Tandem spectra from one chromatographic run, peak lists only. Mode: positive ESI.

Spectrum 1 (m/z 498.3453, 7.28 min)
strong (>30%): 184.0999 185.0806 479.3982 480.3887
medium (5-30%): 186.0459
weak (<5%): 478.4322 481.0784

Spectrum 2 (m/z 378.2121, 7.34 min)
strong (>30%): 99.0674 359.3392 360.2950 361.1841
medium (5-30%): 85.1188 97.1278 101.0443 109.1250 111.1199 113.1059 123.0856 137.1783 141.0987 157.1564 195.2462 248.1580 290.2901 315.1120 318.2781 319.3318 342.2408 343.2034

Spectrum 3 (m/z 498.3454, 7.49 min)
strong (>30%): 479.4827
medium (5-30%): 184.2032 185.1543 480.2842

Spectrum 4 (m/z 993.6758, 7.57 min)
strong (>30%): 104.1068 184.0733 496.3401 497.3432 498.3456
medium (5-30%): 105.1100 185.0770 186.0778 478.3293 479.3323 480.3351

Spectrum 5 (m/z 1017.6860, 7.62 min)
strong (>30%): 184.0732
medium (5-30%): 104.1068 496.3397 522.3557
weak (<5%): 478.3292

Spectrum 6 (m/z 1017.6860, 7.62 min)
strong (>30%): 496.3707 522.3704 625.4841
medium (5-30%): 478.3656 504.3636 510.3865 536.4024 679.4416

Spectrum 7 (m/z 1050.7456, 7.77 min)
strong (>30%): 104.1069 184.0734 522.3562 529.3995
medium (5-30%): 504.3455 511.3891 523.3593 530.4029
weak (<5%): 185.0771 258.1103

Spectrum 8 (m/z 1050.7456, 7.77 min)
strong (>30%): 522.3704 529.4210 625.4683 632.5325
medium (5-30%): 504.3965 511.4423 528.7586 536.3622 543.4277
weak (<5%): 523.2601 631.7466

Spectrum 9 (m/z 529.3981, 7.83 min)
strong (>30%): 104.1068 184.0732
medium (5-30%): 105.1100 185.0768 512.3920

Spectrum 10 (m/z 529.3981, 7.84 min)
strong (>30%): 184.0742 511.4229 512.4090
medium (5-30%): 185.0733

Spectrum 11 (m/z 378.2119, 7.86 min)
strong (>30%): 99.0510 112.9967 115.0452 157.0548 360.2344 361.2286
medium (5-30%): 101.0896 109.1365 111.1259 123.1075 137.0840 139.1219 141.1469 171.0872 177.1814 195.1464 248.0370 318.1259 327.1274 333.3498 342.2171 343.2953

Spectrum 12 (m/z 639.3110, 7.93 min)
strong (>30%): 527.1860 582.2458 583.2488
medium (5-30%): 394.0891 395.0913 526.1833 639.3112
weak (<5%): 337.0240 338.0269 393.0856 525.1786

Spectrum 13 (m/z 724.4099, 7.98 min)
strong (>30%): 664.5645 689.4472 706.4092 707.5285 715.7682
medium (5-30%): 447.3121 448.4618 478.4271 534.2934 536.4182 549.3528 579.4468 593.5004 594.2874 603.1213 623.3678 635.4446 636.6797 663.5049 665.5231 674.5905 692.6399

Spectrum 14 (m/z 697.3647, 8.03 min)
strong (>30%): 637.3045
medium (5-30%): 351.2539 353.2869 395.0703 567.3343 609.2090 623.1669 638.4599 639.3687 659.3672 660.3848 679.4723 680.4570
weak (<5%): 309.2712 339.2606 397.2213 409.3795 451.2354 453.3637 467.3332 495.2757 678.8049

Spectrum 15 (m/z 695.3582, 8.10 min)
strong (>30%): 184.0945 565.3476 635.4990 637.3754 677.5893 678.5643
medium (5-30%): 309.1440 351.2655 435.2870 451.3668 465.4204 481.3152 495.1798 521.2986 523.2867 535.4464 607.4993 634.5071 636.6096 649.4956 659.7685 686.2219

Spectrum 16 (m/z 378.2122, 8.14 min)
strong (>30%): 319.2177
medium (5-30%): 97.1358 99.0024 101.0470 115.1286 123.0872 157.0422 318.2331 359.4419 360.2553 361.2694
weak (<5%): 113.0879 141.0993 155.1467 195.1642 248.1293 290.2473 320.3512 343.3022

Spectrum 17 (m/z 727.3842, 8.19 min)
strong (>30%): 613.2690 669.3311 727.3831
medium (5-30%): 369.1823
weak (<5%): 557.2083

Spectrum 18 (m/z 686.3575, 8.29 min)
strong (>30%): 669.4503
medium (5-30%): 468.2308 598.5648 626.4012 627.4783 628.3392 651.4307 668.5823
weak (<5%): 184.0909 556.3763 571.4087 609.4984 625.4669 667.8302

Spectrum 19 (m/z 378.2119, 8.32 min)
strong (>30%): 319.2014 360.3224 361.1809
medium (5-30%): 95.1258 97.0527 99.0912 101.0177 111.1279 113.1139 115.0321 137.1521 141.1019 142.1801 157.0656 195.1346 248.1267 287.3370 318.2848 320.2200 343.2559 359.3046
weak (<5%): 153.1142

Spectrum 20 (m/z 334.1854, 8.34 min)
strong (>30%): 101.0185 316.2338 317.1509
medium (5-30%): 95.1294 97.0623 99.0367 109.0797 112.9825 115.1397 123.1426 139.1355 149.0782 157.1460 167.0822 169.1491 171.1018 187.1898 215.1534 242.8877 257.1754 274.1874 299.0861

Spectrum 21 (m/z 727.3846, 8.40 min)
strong (>30%): 669.4534 709.3659
medium (5-30%): 323.2672 367.2026 397.2913 425.3922 483.4068 497.4039 537.3969 539.3389 553.5386 595.4753 597.3331 629.5228 639.4771 651.4687 653.4732 667.2870 668.7032 691.7163 710.5302 718.4542

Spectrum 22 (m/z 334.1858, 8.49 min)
strong (>30%): 97.1126 101.0682 115.0651 169.1532 171.1039 274.2197 316.1768 317.1637
medium (5-30%): 99.0826 109.1264 111.1177 113.0686 123.0670 149.1570 153.1001 157.1399 167.1312 215.1461 267.1860 278.2654 299.1817 306.2515

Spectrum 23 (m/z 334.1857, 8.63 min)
strong (>30%): 171.0255 316.3168 317.1689
medium (5-30%): 97.1238 99.0907 101.0646 109.0837 113.0901 115.1234 123.1141 125.1238 141.0345 157.1036 167.1609 169.1515 187.1647 203.1529 204.1611 215.0623 257.0495 274.1857 299.1891

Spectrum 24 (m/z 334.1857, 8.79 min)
strong (>30%): 97.0681 171.1678 316.2251 317.1787
medium (5-30%): 99.1238 101.0896 109.1317 111.1311 113.0580 115.1524 123.1307 141.1296 149.0653 157.1928 167.0515 169.1418 187.0969 215.1992 267.1388 274.3063 290.2549 299.2194

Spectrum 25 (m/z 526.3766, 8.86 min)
strong (>30%): 184.0958 508.4204
medium (5-30%): 185.0664 186.0824 507.4697 509.4105
weak (<5%): 506.4270

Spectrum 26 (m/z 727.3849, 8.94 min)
strong (>30%): 309.1191 409.2881 497.3831 597.4335 629.3809 667.5593 668.9880 669.6207 691.3246 709.5819
medium (5-30%): 295.1343 381.3387 423.2198 481.4350 483.3394 495.1937 537.4171 539.2820 541.3392 639.4692 683.4927 718.5120

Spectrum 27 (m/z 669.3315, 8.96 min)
strong (>30%): 313.1199 369.1823 557.2065 613.2690 669.3307
medium (5-30%): 181.0260 245.0936 283.1095
weak (<5%): 227.0468 339.1718 383.1984 501.1442

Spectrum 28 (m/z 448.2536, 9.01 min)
strong (>30%): 169.1022 318.2541 413.3098 429.4641 430.4792 431.2700
medium (5-30%): 99.1052 109.0845 111.0837 113.1166 115.0606 123.0558 141.1254 142.1548 157.0663 204.0772 289.2395 290.2439 371.2661 388.3779 403.2725 412.3967

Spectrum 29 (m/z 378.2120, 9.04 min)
strong (>30%): 97.0438 113.0871 115.1466 123.1633 141.1143 157.1640 248.2092 360.3105 361.2396
medium (5-30%): 95.0542 101.0689 109.1254 111.0841 131.1287 137.1335 142.0767 155.1701 290.2983 318.2416 332.3474 341.9146 343.3215

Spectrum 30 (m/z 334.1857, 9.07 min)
strong (>30%): 215.1107 316.2458 317.2379
medium (5-30%): 97.0544 99.0261 101.0965 109.1129 113.0487 115.1283 123.1117 141.0228 149.1658 157.1508 167.1626 169.1370 171.1480 187.0349 204.1968 274.2218 276.1776 288.1779 299.1875

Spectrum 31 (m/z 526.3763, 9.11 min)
strong (>30%): 507.3771 508.3405
medium (5-30%): 184.0739 185.0595

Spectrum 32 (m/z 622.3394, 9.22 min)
strong (>30%): 562.3663
medium (5-30%): 339.2766 340.2922 341.2449 503.3294 506.3459 561.6519 563.3285 603.4385 604.4191 605.4417
weak (<5%): 184.1215 459.2335 492.3587 587.4446 613.1425

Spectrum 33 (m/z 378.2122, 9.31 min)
strong (>30%): 97.0816 99.0687 115.0284 141.0936 157.1529 360.2415 361.2100
medium (5-30%): 111.1394 113.0515 123.0791 142.1410 155.1076 159.0974 195.0899 231.1215 248.1831 290.2914 295.2630 318.2501 319.2422 327.1980 343.3283

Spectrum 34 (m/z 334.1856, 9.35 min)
strong (>30%): 101.0291 316.2650 317.1418
medium (5-30%): 97.0474 99.0212 109.1300 113.1216 115.1291 137.1404 141.1405 149.1038 155.0679 157.0964 167.0677 169.1838 171.1045 186.9996 215.1625 257.1754 274.1172 289.2022 299.1562

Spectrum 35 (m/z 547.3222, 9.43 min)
strong (>30%): 487.3331 529.5042 530.4386
medium (5-30%): 269.1569 417.4068 433.4423 447.3612 459.3471 485.4932 488.4084 489.3457 503.4196 511.3344 512.4291 528.5790
weak (<5%): 309.2746 371.3680 377.3426 443.2601 473.3003 538.2620 539.1434

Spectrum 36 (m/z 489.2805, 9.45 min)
strong (>30%): 471.4039 472.2963 480.9040
medium (5-30%): 255.1775 283.3432 317.3057 321.3667 357.2311 359.3128 361.3719 373.2936 377.3029 401.3882 415.3420 429.3983 431.3243 443.4459 445.4127 453.4295 454.3529 457.3447 470.4012

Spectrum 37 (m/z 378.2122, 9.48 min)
strong (>30%): 99.0430 113.0358 115.1341 123.1251 141.1144 157.1572 360.2686 361.1653
medium (5-30%): 95.0456 97.1188 101.0434 111.1307 125.1025 155.1657 159.1623 177.2003 231.1745 248.2581 318.1077 342.1426 343.1535 359.3570

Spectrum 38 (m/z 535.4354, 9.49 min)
strong (>30%): 517.4446
medium (5-30%): 375.3789 377.3203 391.3462 457.4484 467.4192 485.4420 499.4386 503.4543
weak (<5%): 143.0558 237.1833 263.1999 357.3390 518.1693

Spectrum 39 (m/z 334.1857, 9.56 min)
strong (>30%): 171.0945 316.1922 317.2002
medium (5-30%): 97.1348 99.0702 101.1162 109.0481 111.1502 115.0674 123.1671 125.1609 149.0298 157.1679 169.1907 187.0739 204.1819 215.1929 243.1457 257.1552 274.0167 299.2572 306.2361

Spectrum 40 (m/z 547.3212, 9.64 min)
strong (>30%): 487.3719 529.4709 530.4028
medium (5-30%): 309.3540 417.3312 431.2452 433.3380 443.4048 459.3708 485.4588 488.3624 489.3304 501.3723 502.5239 503.4816 511.5053 512.3611 528.5275 538.6481
weak (<5%): 343.2603 447.3641 473.4106

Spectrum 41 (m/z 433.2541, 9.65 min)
strong (>30%): 415.3867 416.2657
medium (5-30%): 165.1300 319.3151 320.9333 345.3342 370.2716 373.2844 375.3380 387.4375 389.3978 397.3362 398.2666 401.4121 414.4862 424.6528
weak (<5%): 123.1397 251.1449 275.2946 303.3387 333.3339 405.4937

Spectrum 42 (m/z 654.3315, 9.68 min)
strong (>30%): 542.1600 598.2236
medium (5-30%): 329.0966 330.0994 409.0636 410.0667 541.1575 597.2191 637.3065
weak (<5%): 99.0259 486.0975

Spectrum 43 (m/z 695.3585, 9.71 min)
strong (>30%): 451.2347 565.4672 635.2838 637.4145 659.7235 677.4999 678.5530
medium (5-30%): 325.2031 351.2281 363.2404 377.2589 393.3129 395.1821 467.3804 507.4478 523.3810 581.3737 607.3646 619.6035 621.4164 649.5212 651.4372

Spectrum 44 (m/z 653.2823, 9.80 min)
strong (>30%): 369.1823 541.1577 597.2193 653.2795
medium (5-30%): 181.0261 329.0970 409.0636 447.1694
weak (<5%): 385.1597 485.0952

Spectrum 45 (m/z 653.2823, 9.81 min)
strong (>30%): 369.1939 597.2806
medium (5-30%): 447.2144 541.1750

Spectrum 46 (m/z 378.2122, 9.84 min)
strong (>30%): 97.0656 99.0196 112.9988 115.1264 157.0176 248.1408 360.3030 361.2825
medium (5-30%): 85.1146 93.1274 101.0546 125.1288 137.0845 141.0738 155.1618 195.1671 231.2928 247.1954 318.1651 320.2070 343.0342 359.4454

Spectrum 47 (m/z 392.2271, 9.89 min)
strong (>30%): 374.3423 375.2127
medium (5-30%): 97.0660 99.0269 113.0490 123.0819 149.0315 150.0564 157.0549 167.1181 184.9957 262.1442 279.2373 280.1717 332.3339 333.1588 334.3237 348.1468 356.1811 357.2632 373.3292 384.2711

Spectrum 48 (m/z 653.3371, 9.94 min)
strong (>30%): 369.1822 447.1692 653.3373
medium (5-30%): 123.0415 181.0259 309.2773 310.2823 353.1877 373.1891 391.1068 541.1567 597.2172 597.2709 621.3101
weak (<5%): 117.0098 147.1169 267.1494 311.1409 354.1898 367.2034 383.1979 596.2964

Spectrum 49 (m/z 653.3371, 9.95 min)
strong (>30%): 369.2405
medium (5-30%): 447.2091 597.3688 635.6177 636.5208
weak (<5%): 621.5356

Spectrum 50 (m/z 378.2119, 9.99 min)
strong (>30%): 99.0384 115.0286 157.0908 360.3048 361.2938 378.2149
medium (5-30%): 85.0835 95.0943 101.0901 109.0699 111.0898 113.0740 123.1001 139.0958 141.0478 195.1297 248.1820 290.2977 318.1555 320.2348 343.2314 359.3963

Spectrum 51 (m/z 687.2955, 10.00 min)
strong (>30%): 387.1490 575.1729 631.2360
medium (5-30%): 198.9925 331.0867 519.1103 576.1761 632.2404 687.2981
weak (<5%): 388.1524

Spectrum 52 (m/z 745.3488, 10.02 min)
strong (>30%): 184.0733 631.2347 687.2969
medium (5-30%): 123.0416 133.0858 181.0840 195.0983 387.1476 575.1732 632.2362 688.2990
weak (<5%): 97.0646 99.0442 123.0796 177.1122 237.1099 251.1253 253.1058 253.1423 269.1373 281.1404 562.4127

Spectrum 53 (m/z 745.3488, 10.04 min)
strong (>30%): 687.3709
medium (5-30%): 685.6414 727.6282 728.7283
weak (<5%): 615.4443

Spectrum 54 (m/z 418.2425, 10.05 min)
strong (>30%): 401.3094
medium (5-30%): 123.1564 275.0750 305.2501 307.3675 321.1964 359.2185 361.1582 363.2414 373.3902 383.2387 387.3114 400.3825 402.2509
weak (<5%): 149.0789 319.2421 331.2257 345.2787 375.2915 377.2922 384.1865 410.8072

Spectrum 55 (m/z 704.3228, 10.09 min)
strong (>30%): 687.4750 695.3488
medium (5-30%): 184.1345 569.2164 686.7468 696.1747
weak (<5%): 669.5572 685.6564

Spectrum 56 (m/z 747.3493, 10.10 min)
strong (>30%): 688.3770 689.3138 729.7093
medium (5-30%): 557.2663 617.4790 686.7900 687.4210 729.0211 730.5789 738.1859
weak (<5%): 397.3643 503.2368 519.3594 547.4174 559.3613 631.4675 649.1465 659.4873 673.3334 703.6000 715.4724 739.1069

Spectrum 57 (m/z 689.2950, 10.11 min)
strong (>30%): 389.1460 576.1758 577.1709 632.2379 633.2340
medium (5-30%): 198.9921 200.9892 331.0862 332.0896 333.0830 387.1487 388.1519 520.1143 521.1078 575.1732 689.2975
weak (<5%): 239.0470 631.2351

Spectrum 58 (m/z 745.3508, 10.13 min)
strong (>30%): 184.0733 631.2324 687.2962
medium (5-30%): 123.0414 133.0852 174.7851 195.0990 255.1217 433.4415 459.1161
weak (<5%): 92.9410 92.9431 132.1494 146.8345 246.0574 271.9484

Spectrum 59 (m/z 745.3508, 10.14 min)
strong (>30%): 687.3968 727.6412
medium (5-30%): 184.0978 615.4766 671.4857 685.6133 726.7778 728.6597
weak (<5%): 311.2433 427.3193 441.3713 443.3309 485.4667 501.3425 557.2730 571.4954 587.4858 709.5017 713.5109

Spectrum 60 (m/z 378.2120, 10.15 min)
strong (>30%): 97.0194 99.1261 113.1277 115.0933 123.0830 157.0697 248.1004 360.2697 361.2190
medium (5-30%): 85.0900 111.0376 125.1576 137.1821 142.1408 151.1694 177.2190 318.2111 320.3129 332.0007 336.3579 343.4036 359.4024

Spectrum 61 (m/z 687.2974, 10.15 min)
strong (>30%): 387.1486 575.1723 631.2354
medium (5-30%): 198.9922 331.0863 519.1104 687.2974

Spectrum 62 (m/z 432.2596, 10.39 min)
strong (>30%): 415.3081 416.2343
medium (5-30%): 123.1129 275.1875 279.2739 311.3050 312.3337 313.3165 321.1075 322.9273 345.1849 373.2369 375.2407 387.4387 397.3611 401.4154
weak (<5%): 137.1158 149.0778 263.1018 303.3021 389.3833 398.3171

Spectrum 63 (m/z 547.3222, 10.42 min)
strong (>30%): 528.5779 529.5477
medium (5-30%): 417.3012 459.3653 470.3694 485.4740 487.2961 489.4568 511.5505 512.3528 530.5261
weak (<5%): 303.3315 309.2728 357.2609 403.3642 415.2903 449.3753 471.4755 473.3431 503.0002 510.8054 538.2983

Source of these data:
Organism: Homo sapiens
MS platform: LTQ Velos ETD
This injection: material: blood plasma; clinical group: reference population, no known metabolic disease; method: LC-MS/MS lipidomics positive mode
Dataset: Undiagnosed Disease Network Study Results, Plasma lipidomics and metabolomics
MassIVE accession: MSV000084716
